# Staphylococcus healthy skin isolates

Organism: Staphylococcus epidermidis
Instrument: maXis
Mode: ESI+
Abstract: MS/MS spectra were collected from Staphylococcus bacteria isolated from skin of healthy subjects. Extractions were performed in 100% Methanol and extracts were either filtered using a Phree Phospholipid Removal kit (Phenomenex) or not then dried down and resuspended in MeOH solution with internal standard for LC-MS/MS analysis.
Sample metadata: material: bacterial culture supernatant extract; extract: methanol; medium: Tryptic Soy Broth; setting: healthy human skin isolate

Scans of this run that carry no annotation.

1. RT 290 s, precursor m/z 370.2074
[132.0827,0.08],[132.1021,0.09],[183.1424,0.15],[184.0594,0.03],[188.0442,0.09],[206.0457,0.09],[208.1076,0.07],[217.0790,0.08],[229.1010,0.06],[229.1533,1.00],[230.1211,0.06],[231.0850,0.07],[231.1244,0.21],[232.1100,0.07],[239.1478,0.10],[248.1111,0.07],[255.1286,0.17],[273.1353,0.28],[274.0916,0.07],[274.1275,0.12],[301.1273,0.25],[302.1350,0.06],[305.0225,0.05],[328.1815,0.07],[330.0468,0.11],[341.1450,0.05],[348.1048,0.10],[355.3177,0.09],[365.2742,0.08],[368.2115,0.11],[370.2089,0.09]

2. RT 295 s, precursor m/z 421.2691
[132.9234,0.18],[174.1311,0.25],[183.1130,0.10],[187.1309,0.25],[188.1546,0.25],[197.0782,0.05],[203.1149,0.20],[210.0702,0.15],[211.1377,0.15],[230.1127,0.34],[231.1195,0.10],[234.1144,0.18],[235.0780,0.11],[240.1802,0.27],[250.1806,0.17],[251.0838,0.16],[265.1814,0.10],[285.1134,0.08],[301.0886,0.24],[328.1833,0.18],[356.1608,0.15],[417.0943,0.15],[419.1692,0.11],[421.2631,1.00]

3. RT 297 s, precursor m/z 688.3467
[116.0710,0.14],[117.0731,0.02],[157.1288,0.02],[183.1497,0.42],[184.1506,0.02],[197.1088,0.02],[211.1436,0.57],[212.1513,0.10],[229.1517,0.05],[230.1620,0.03],[250.0607,0.19],[251.0535,0.05],[268.0712,0.41],[269.0744,0.05],[270.0701,0.03],[317.1429,0.03],[326.1136,0.05],[326.2078,1.00],[327.2126,0.26],[329.2035,0.03],[334.1544,0.02],[335.1506,0.64],[336.1498,0.17],[337.1487,0.04],[363.0485,0.03],[363.1461,0.36],[364.1463,0.12],[403.2315,0.03],[460.1988,0.13],[461.2079,0.05],[545.2524,0.04],[545.3015,0.04],[573.2850,0.35],[574.2867,0.18],[575.2598,0.04],[688.3536,0.20]

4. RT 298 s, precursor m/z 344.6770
[86.0941,0.05],[98.9842,0.03],[105.0180,0.04],[105.0336,0.11],[109.0990,0.04],[116.0462,0.09],[116.0701,1.00],[117.0762,0.07],[157.0870,0.03],[183.1510,0.07],[205.1650,0.04],[213.0734,0.03],[215.1294,0.03],[223.0944,0.04],[224.0821,0.03],[229.1529,0.07],[230.1150,0.04],[230.1553,0.04],[240.0785,0.03],[242.1674,0.03],[250.0648,0.15],[251.0627,0.03],[264.1143,0.05],[267.0991,0.08],[268.0704,0.20],[269.0735,0.10],[284.2962,0.05],[292.0977,0.04],[293.1003,0.09],[297.0284,0.07],[307.0838,0.05],[317.1441,0.05],[321.1008,0.03],[335.1508,0.78],[336.1414,0.17],[336.1649,0.11]

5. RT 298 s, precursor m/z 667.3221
[132.0881,0.02],[164.0743,0.02],[167.0564,0.04],[167.0771,0.02],[185.0673,0.03],[195.1124,0.02],[215.1378,0.03],[229.1548,0.03],[245.0927,0.02],[264.1142,0.40],[266.1204,0.03],[292.0251,0.03],[292.1066,1.00],[293.0664,0.03],[293.1100,0.21],[294.1110,0.03],[326.2104,0.03],[341.0527,0.02],[343.1821,0.02],[347.0840,0.02],[356.2064,0.02],[360.1258,0.02],[360.2164,0.02],[376.1578,0.02],[437.2078,0.03],[453.1974,0.03],[629.3083,0.02],[667.3236,0.04]

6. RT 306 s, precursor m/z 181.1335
[117.9578,0.27],[181.1332,1.00]

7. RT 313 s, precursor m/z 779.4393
[84.0394,0.03],[160.0395,0.03],[171.1263,0.03],[203.0728,0.02],[220.0923,0.15],[228.1353,0.08],[246.0144,0.03],[274.0835,0.10],[342.1427,0.05],[359.1700,0.03],[360.1806,0.05],[365.2027,0.04],[365.2384,0.12],[366.2481,0.03],[367.1536,0.05],[369.1630,0.03],[387.1677,0.09],[398.2025,0.05],[437.1053,0.03],[437.1950,1.00],[438.1973,0.23],[439.1583,0.03],[439.2008,0.08],[440.0027,0.03],[455.2509,0.03],[468.3234,0.02],[470.8996,0.03],[480.2361,0.05],[481.2510,0.03],[500.2524,0.04],[557.2750,0.03],[608.3453,0.04],[653.3546,0.03],[693.9969,0.08],[721.4305,0.03],[736.0745,0.04]

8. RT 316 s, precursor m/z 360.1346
[114.0840,0.32],[165.0263,0.22],[167.0565,0.19],[185.0715,0.76],[213.0750,0.17],[215.1411,0.28],[222.2088,0.19],[229.0984,0.19],[237.2301,0.29],[244.1180,0.11],[284.0764,0.18],[285.1729,0.13],[314.1389,0.37],[315.1204,0.16],[319.0345,0.12],[325.1982,0.16],[326.1826,0.18],[342.1292,0.11],[343.0745,0.07],[345.2015,0.18],[360.1386,1.00]

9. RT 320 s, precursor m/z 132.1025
[86.0948,0.27],[132.1038,1.00]

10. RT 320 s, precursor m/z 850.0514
[187.0216,0.06],[217.1076,0.07],[227.1057,0.07],[234.9810,0.06],[245.9183,0.07],[246.9129,0.05],[248.9133,0.09],[257.9420,0.09],[258.9554,0.05],[285.1543,0.05],[286.1788,0.08],[303.0782,0.07],[312.1625,0.07],[327.1582,0.07],[337.0663,0.09],[338.1392,0.08],[353.8968,0.06],[362.1673,0.05],[368.9722,0.07],[376.9584,0.06],[436.9416,0.05],[448.9692,0.07],[460.9786,0.06],[477.2801,0.07],[503.9245,0.07],[523.9785,0.06],[563.9552,0.15],[655.9169,0.07],[655.9977,0.12],[665.2943,0.06],[675.9869,0.09],[696.0049,0.07],[807.8479,0.05],[808.0003,1.00],[808.9874,0.20],[850.0448,0.63]

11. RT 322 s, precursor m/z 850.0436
[199.1138,0.06],[201.0785,0.13],[229.0518,0.06],[231.0768,0.07],[236.9582,0.09],[242.1534,0.06],[270.9180,0.08],[281.1506,0.07],[292.9303,0.06],[296.0937,0.06],[302.0167,0.12],[312.0455,0.07],[313.0210,0.09],[320.8900,0.07],[332.1574,0.08],[335.1469,0.08],[353.2943,0.06],[383.2480,0.06],[393.2586,0.12],[435.1350,0.06],[479.3456,0.10],[480.3154,0.07],[484.2909,0.06],[543.9462,0.07],[574.2416,0.09],[577.0688,0.05],[601.7844,0.11],[639.3034,0.06],[675.9644,0.25],[696.9904,0.06],[807.8832,0.09],[807.9944,1.00],[808.9952,0.20],[810.0139,0.06],[847.4615,0.08],[850.0482,0.29]

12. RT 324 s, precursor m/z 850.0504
[161.0440,0.08],[185.1249,0.08],[216.9570,0.06],[223.0836,0.09],[230.1051,0.07],[236.9645,0.06],[238.9572,0.07],[245.9408,0.07],[272.9895,0.07],[299.8950,0.07],[317.8962,0.07],[328.9505,0.08],[339.9408,0.10],[341.9305,0.08],[365.2574,0.06],[371.2962,0.07],[411.9350,0.07],[415.2591,0.08],[422.2402,0.10],[431.9521,0.08],[438.1795,0.07],[440.0086,0.10],[451.9619,0.06],[513.9561,0.06],[543.9569,0.06],[583.9954,0.07],[655.2193,0.06],[655.8534,0.07],[660.2272,0.09],[675.9816,0.17],[680.1939,0.07],[807.9439,0.16],[808.0017,1.00],[808.9998,0.30],[809.9703,0.06],[850.0572,0.30]
